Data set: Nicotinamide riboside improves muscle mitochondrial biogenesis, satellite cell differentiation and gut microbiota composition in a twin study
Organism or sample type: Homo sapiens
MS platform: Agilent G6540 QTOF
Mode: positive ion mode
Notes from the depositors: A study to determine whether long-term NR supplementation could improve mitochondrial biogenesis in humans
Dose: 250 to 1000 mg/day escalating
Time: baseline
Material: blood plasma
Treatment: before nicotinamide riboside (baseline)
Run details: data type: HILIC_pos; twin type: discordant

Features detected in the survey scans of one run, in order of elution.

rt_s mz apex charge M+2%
293 329.997 1.2e3 - -
293 133.032 1.1e3 - -
293 533.955 8.7e2 - -
293 601.946 8.2e2 - -
293 104.053 7.9e2 - -
293 658.507 6.3e2 - -
293 125.032 5.5e2 - -
293 1009.860 4.3e2 - -
294 182.080 1.5e3 - -
294 380.336 1.1e3 - -
294 896.793 8.6e2 - -
294 174.124 6.2e2 - -
294 142.097 5.8e2 - -
294 397.982 4.6e2 - -
294 201.109 3.8e2 - -
294 144.102 1.2e3 - -
294 161.101 8.5e2 - -
294 122.054 5.1e2 - -
294 145.076 4.5e2 - -
295 570.457 1.6e3 - -
295 760.819 1.1e3 - -
295 692.832 7.9e2 - -
295 559.514 5.5e2 - -
295 453.397 4.5e2 - -
295 378.322 4.1e2 - -
296 468.388 1.6e3 1 -
296 420.884 1.4e3 - -
296 422.881 5.2e2 - -
296 136.112 4.7e2 - -
296 409.371 4.2e2 - -
296 158.153 4.0e2 - -
296 624.844 9.6e2 - -
296 144.064 6.8e2 - -
296 381.340 5.3e2 - -
296 490.869 4.7e2 - -
296 114.055 4.5e2 - -
296 750.791 4.2e2 - -
296 830.802 3.9e2 - -
296 708.492 3.8e2 - -
297 103.955 2.3e3 - -
297 216.923 1.9e3 - -
297 488.871 1.3e3 - -
297 284.910 7.1e2 - -
297 558.853 5.1e2 - -
297 496.420 1.1e3 1 -
297 556.859 1.1e3 - -
297 352.896 9.8e2 - -
297 215.129 6.6e2 - -
297 354.893 5.0e2 - -
297 59.060 4.1e2 - -
298 527.432 6.4e2 - -
298 251.180 5.0e2 - -
299 512.414 1.4e3 - -
299 175.108 6.9e2 - -
299 143.118 6.6e2 - -
299 682.807 6.5e2 - -
299 242.223 5.1e2 - -
299 707.487 4.8e2 - -
299 548.824 4.4e2 - -
299 762.819 4.4e2 - -
299 685.432 4.2e2 - -
299 295.942 4.0e2 - -
299 284.295 1.1e3 - -
299 243.287 5.5e2 - -
299 435.320 5.0e2 - -
299 139.050 4.1e2 - -
300 413.265 1.3e3 - -
300 105.954 9.5e2 - -
300 250.178 9.1e2 - -
300 377.325 7.8e2 - -
300 218.920 6.5e2 - -
300 384.346 3.7e2 - -
300 439.381 8.9e2 - -
300 173.129 8.7e2 - -
300 378.325 4.9e2 - -
300 322.286 4.2e2 - -
300 672.521 4.0e2 - -
301 628.497 5.3e2 - -
301 109.075 4.7e2 - -
301 351.326 4.5e2 - -
301 197.129 4.3e2 - -
301 311.312 4.1e2 - -
302 370.955 8.4e2 - -
302 187.144 7.9e2 - -
302 336.309 6.2e2 - -
302 615.485 5.8e2 - -
302 227.174 5.6e2 - -
302 339.343 5.4e2 - -
302 424.362 1.4e3 1 -
302 728.991 4.1e2 - -
303 761.046 2.2e3 - -
303 259.005 1.9e3 - -
303 178.086 1.5e3 - -
303 571.037 1.4e3 - -
303 234.982 1.0e3 - -
303 326.992 8.2e2 - -
303 396.036 7.4e2 - -
303 141.102 6.5e2 - -
303 169.036 5.3e2 - -
303 840.985 4.1e2 - -
303 128.082 3.7e2 - -
304 270.957 1.1e3 - -
304 382.379 8.7e2 - -
304 123.085 6.8e2 - -
304 237.232 5.7e2 - -
304 210.160 5.4e2 - -
304 538.982 5.2e2 - -
304 348.973 1.1e3 - -
304 157.170 5.3e2 - -
304 244.192 4.5e2 - -
305 394.352 2.2e3 - -
305 158.068 8.9e2 - -
305 174.123 7.5e2 - -
305 166.087 5.6e2 - -
305 241.155 2.1e3 1 -
305 216.922 1.3e3 - -
305 360.321 9.2e2 - -
305 237.170 9.0e2 - -
305 585.472 4.0e2 - -
306 180.050 2.3e3 - -
306 265.117 5.4e2 - -
306 414.266 4.2e2 - -
306 171.149 3.9e2 - -
306 141.068 3.8e2 - -
307 298.025 1.5e3 - -
307 225.131 5.4e2 - -
307 537.534 5.2e2 - -
307 55.054 7.5e2 - -
307 663.449 7.2e2 1 -
308 386.120 5.8e2 - -
308 144.101 4.7e2 - -
308 114.066 3.9e2 - -
308 433.051 2.2e3 - -
308 228.021 2.0e3 - -
308 200.067 1.6e3 - -
308 363.996 1.5e3 - -
308 60.080 1.5e3 - -
308 294.938 1.5e3 - -
308 217.992 1.1e3 - -
308 365.064 1.1e3 - -
308 355.037 9.8e2 - -
308 491.011 9.3e2 - -
308 103.038 8.4e2 - -
308 125.020 8.1e2 - -
308 501.038 7.3e2 - -
308 209.138 5.7e2 - -
308 489.938 5.5e2 - -
308 423.020 5.4e2 - -
308 219.991 5.3e2 - -
308 778.514 4.7e2 - -
308 416.140 3.8e2 - -
309 154.026 2.1e3 - -
309 430.158 2.0e3 1 -
310 362.927 6.2e2 - -
310 679.508 4.1e2 - -
310 132.102 1.5e3 - -
310 160.108 9.7e2 - -
310 218.921 5.2e2 - -
310 266.222 4.3e2 - -
311 136.045 5.5e2 - -
311 119.016 5.2e2 - -
311 210.162 5.2e2 - -
311 212.174 4.7e2 - -
311 310.310 1.5e3 - -
311 173.079 1.2e3 - -
311 226.159 8.5e2 - -
311 435.320 6.5e2 - -
311 923.010 4.0e2 - -
311 89.060 3.8e2 - -
312 309.226 7.2e2 - -
312 125.031 5.0e2 - -
312 408.331 4.3e2 - -
312 420.886 3.9e2 - -
312 59.061 3.9e2 - -
313 707.487 5.1e2 - -
313 381.338 4.6e2 - -
313 123.056 4.6e2 - -
313 628.495 3.8e2 - -
314 168.123 1.5e3 - -
314 452.393 1.2e3 - -
314 339.344 7.0e2 - -
314 165.112 3.8e2 - -
315 272.232 5.6e2 - -
315 282.278 4.6e2 - -
315 142.097 8.5e2 - -
315 158.093 5.6e2 - -
315 395.357 4.9e2 - -
315 513.418 4.5e2 - -
315 409.370 3.9e2 - -
316 658.507 6.0e2 - -
316 308.292 6.5e2 - -
316 172.106 5.0e2 - -
316 289.071 4.2e2 - -
317 140.068 1.8e3 - -
317 526.431 1.8e3 - -
317 212.146 1.0e3 - -
317 497.422 7.0e2 - -
317 173.129 6.4e2 - -
317 157.134 6.0e2 - -
317 557.443 4.6e2 - -
